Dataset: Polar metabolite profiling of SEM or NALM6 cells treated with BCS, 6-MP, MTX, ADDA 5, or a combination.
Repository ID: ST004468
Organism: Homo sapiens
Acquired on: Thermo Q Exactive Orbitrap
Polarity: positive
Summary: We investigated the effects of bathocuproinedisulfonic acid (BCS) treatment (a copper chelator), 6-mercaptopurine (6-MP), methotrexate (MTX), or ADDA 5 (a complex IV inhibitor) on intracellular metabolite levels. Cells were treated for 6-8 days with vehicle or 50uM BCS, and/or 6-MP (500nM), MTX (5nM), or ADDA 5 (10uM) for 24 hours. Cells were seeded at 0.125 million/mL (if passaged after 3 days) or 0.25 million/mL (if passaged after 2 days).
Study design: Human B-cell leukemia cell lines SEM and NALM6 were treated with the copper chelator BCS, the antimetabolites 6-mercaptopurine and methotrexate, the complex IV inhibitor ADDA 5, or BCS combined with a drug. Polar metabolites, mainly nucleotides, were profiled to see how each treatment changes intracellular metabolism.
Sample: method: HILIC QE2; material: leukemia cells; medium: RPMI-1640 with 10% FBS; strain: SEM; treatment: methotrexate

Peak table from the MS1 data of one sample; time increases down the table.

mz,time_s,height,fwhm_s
295.049,378,3.4e5,7
223.119,378,3.4e5,10
180.077,378,3.4e5,10
138.086,378,3.3e5,36
181.072,378,3.3e5,10
213.087,378,3.3e5,23
169.072,378,3.1e5,13
221.103,378,3.1e5,13
199.071,378,2.9e5,21
187.098,378,2.9e5,18
173.082,378,2.8e5,9
229.119,378,2.8e5,44
235.130,378,2.8e5,15
248.114,378,2.8e5,10
245.114,378,2.8e5,10
171.088,378,2.7e5,10
172.072,378,2.7e5,19
274.067,378,2.7e5,10
210.098,378,2.5e5,26
186.087,378,2.5e5,18
196.108,378,2.5e5,18
247.130,378,2.5e5,15
205.120,378,2.4e5,28
294.054,378,2.4e5,7
112.095,378,2.3e5,45
294.081,378,2.3e5,16
200.093,378,2.2e5,18
259.130,378,2.2e5,12
249.108,378,2.2e5,18
121.076,378,2.1e5,32
201.098,378,2.0e5,12
70.065,378,2.0e5,60
196.156,378,1.9e5,32
286.103,378,1.9e5,10
177.066,378,1.9e5,28
157.072,378,1.8e5,19
176.082,378,1.8e5,10
229.082,378,1.8e5,12
259.092,378,1.7e5,29
166.061,378,1.7e5,68
219.098,378,1.7e5,26
273.108,378,1.6e5,19
233.040,378,1.5e5,9
198.076,378,1.4e5,18
163.050,378,1.3e5,34
216.087,379,7.4e5,23
809.977,379,6.7e5,7
319.020,379,6.1e5,7
142.050,379,3.1e5,31
183.076,379,2.6e5,25
114.055,379,2.6e5,25
289.055,379,2.4e5,22
140.044,379,2.2e5,19
172.060,379,2.2e5,46
185.056,379,2.1e5,21
172.067,379,2.1e5,21
165.066,379,1.7e5,32
210.061,379,1.6e5,26
789.618,379,1.6e5,10
264.108,379,1.5e5,22
200.184,379,1.4e5,32
814.933,381,1.3e6,9
168.011,381,1.1e6,18
113.023,381,7.9e5,16
155.069,381,7.1e5,15
158.068,381,7.1e5,15
151.062,381,4.6e5,19
516.038,381,2.9e5,13
434.934,381,1.8e5,25
270.090,381,1.5e5,42
420.956,381,1.4e5,15
320.069,381,1.4e5,19
192.050,382,9.1e5,29
130.050,382,4.1e5,28
174.128,382,2.9e5,44
556.031,382,1.5e5,21
166.071,382,1.3e5,32
361.124,382,1.2e5,13
97.063,384,7.0e5,24
124.096,384,4.6e5,15
124.124,384,2.8e5,15
124.100,384,2.7e5,18
135.081,384,1.9e5,38
124.072,384,1.8e5,63
88.022,385,1.7e5,25
97.040,385,1.4e5,28
112.039,387,2.7e5,24
98.075,387,2.7e5,9
124.097,387,1.5e5,19
319.065,388,8.5e5,24
214.071,388,6.8e5,37
317.097,388,3.4e5,16
460.041,388,2.9e5,15
438.123,388,2.8e5,18
836.913,388,2.4e5,16
143.101,388,1.9e5,9
385.069,388,1.8e5,39
130.159,388,1.6e5,34
341.047,388,1.5e5,13
223.100,388,1.4e5,18
